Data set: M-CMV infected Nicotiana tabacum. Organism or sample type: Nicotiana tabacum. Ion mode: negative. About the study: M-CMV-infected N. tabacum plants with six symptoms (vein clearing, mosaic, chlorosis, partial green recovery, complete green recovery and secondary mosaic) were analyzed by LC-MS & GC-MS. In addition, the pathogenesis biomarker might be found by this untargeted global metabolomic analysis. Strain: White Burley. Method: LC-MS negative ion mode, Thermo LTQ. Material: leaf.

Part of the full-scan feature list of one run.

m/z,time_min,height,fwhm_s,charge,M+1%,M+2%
642.7,0.63,4.4e3,3,-,-,-
774.0,0.63,4.4e3,3,-,-,-
491.9,0.63,4.4e3,3,-,-,-
526.9,0.63,4.3e3,3,-,-,-
251.0,0.63,4.3e3,2,-,-,-
962.8,0.63,4.2e3,4,-,-,-
665.8,0.63,4.1e3,5,-,-,-
521.9,0.63,4.0e3,5,-,-,-
532.0,0.63,4.0e3,3,-,-,-
976.6,0.63,4.0e3,3,-,-,-
736.8,0.63,3.9e3,5,-,-,-
880.8,0.63,3.9e3,5,-,-,-
517.0,0.63,3.8e3,5,-,-,-
782.9,0.63,3.7e3,3,-,-,-
315.1,0.63,3.6e3,2,-,-,-
367.2,0.63,3.5e3,2,-,-,-
369.0,0.63,3.5e3,2,-,-,-
577.9,0.63,3.5e3,3,-,-,-
922.9,0.63,3.5e3,4,-,-,-
127.1,0.63,3.3e3,2,-,-,-
673.8,0.63,3.2e3,3,-,-,-
930.7,0.63,2.9e3,4,-,-,-
239.0,0.64,6.9e3,6,-,-,-
802.9,0.64,6.7e3,2,1,64,-
712.9,0.64,6.7e3,5,-,-,-
260.2,0.64,6.4e3,5,-,-,-
611.1,0.64,6.3e3,4,-,-,-
612.7,0.64,5.8e3,3,-,-,-
678.8,0.64,5.4e3,3,-,-,-
512.8,0.64,5.3e3,6,-,-,-
441.0,0.64,5.3e3,4,-,-,-
584.0,0.64,5.3e3,7,-,-,-
609.9,0.64,5.2e3,3,-,-,-
234.1,0.64,5.2e3,4,-,-,-
636.8,0.64,5.2e3,3,-,-,-
755.5,0.64,5.1e3,4,-,-,-
679.8,0.64,5.1e3,4,-,-,-
777.8,0.64,4.9e3,4,-,-,-
204.1,0.64,4.7e3,4,-,-,-
682.9,0.64,4.7e3,5,-,-,-
796.9,0.64,4.6e3,3,-,-,-
912.3,0.64,4.6e3,4,-,-,-
709.9,0.64,4.5e3,4,-,-,-
718.9,0.64,4.5e3,4,-,-,-
807.7,0.64,4.5e3,4,-,-,-
696.0,0.64,4.4e3,3,-,-,-
748.3,0.64,4.4e3,3,-,-,-
652.9,0.64,4.3e3,2,-,-,-
862.7,0.64,4.3e3,2,-,-,-
698.7,0.64,4.3e3,4,1,70,-
413.9,0.64,4.2e3,3,-,-,-
660.8,0.64,4.1e3,2,-,-,-
726.7,0.64,4.1e3,4,-,-,-
647.9,0.64,4.0e3,3,-,-,-
710.7,0.64,4.0e3,2,-,-,-
827.5,0.64,3.9e3,2,-,-,-
883.6,0.64,3.9e3,4,-,-,-
856.9,0.64,3.8e3,4,-,-,-
631.8,0.64,3.6e3,3,-,-,-
672.7,0.64,3.4e3,5,-,-,-
961.7,0.64,3.3e3,4,-,-,-
979.4,0.64,3.2e3,2,-,-,-
888.4,0.64,3.1e3,3,-,-,-
377.0,0.64,3.1e3,2,-,-,-
984.6,0.64,3.1e3,4,-,-,-
982.1,0.64,2.8e3,5,-,-,-
638.9,0.65,6.9e3,3,-,-,-
334.2,0.65,6.6e3,5,-,-,-
674.5,0.65,6.4e3,3,-,-,-
539.8,0.65,6.0e3,3,-,-,-
936.9,0.65,5.4e3,3,-,-,-
176.0,0.65,5.3e3,2,-,-,-
713.7,0.65,5.3e3,4,-,-,-
746.9,0.65,5.3e3,3,-,-,-
499.6,0.65,5.2e3,2,-,-,-
607.9,0.65,5.0e3,3,-,-,-
578.6,0.65,5.0e3,3,-,-,-
725.8,0.65,4.8e3,6,-,-,-
778.9,0.65,4.7e3,3,-,-,-
836.7,0.65,4.6e3,4,1,83,-
789.7,0.65,4.5e3,3,-,-,-
671.0,0.65,4.4e3,6,-,-,-
804.9,0.65,4.4e3,4,-,-,-
774.9,0.65,4.4e3,2,-,-,-
722.7,0.65,4.2e3,3,-,-,-
744.6,0.65,4.1e3,2,-,-,-
814.9,0.65,4.0e3,5,-,-,-
603.1,0.65,4.0e3,5,-,-,-
840.5,0.65,3.9e3,5,-,-,-
596.1,0.65,3.8e3,6,-,-,-
845.9,0.65,3.8e3,4,-,-,-
696.9,0.65,3.7e3,5,-,-,-
743.8,0.65,3.7e3,5,-,-,-
449.9,0.65,3.6e3,6,-,-,-
690.7,0.65,3.3e3,3,-,-,-
783.8,0.65,3.1e3,4,-,-,-
848.6,0.65,3.1e3,3,-,-,-
899.6,0.65,2.4e3,6,-,-,-
669.7,0.65,7.1e3,3,-,-,-
686.8,0.65,6.6e3,2,-,-,-
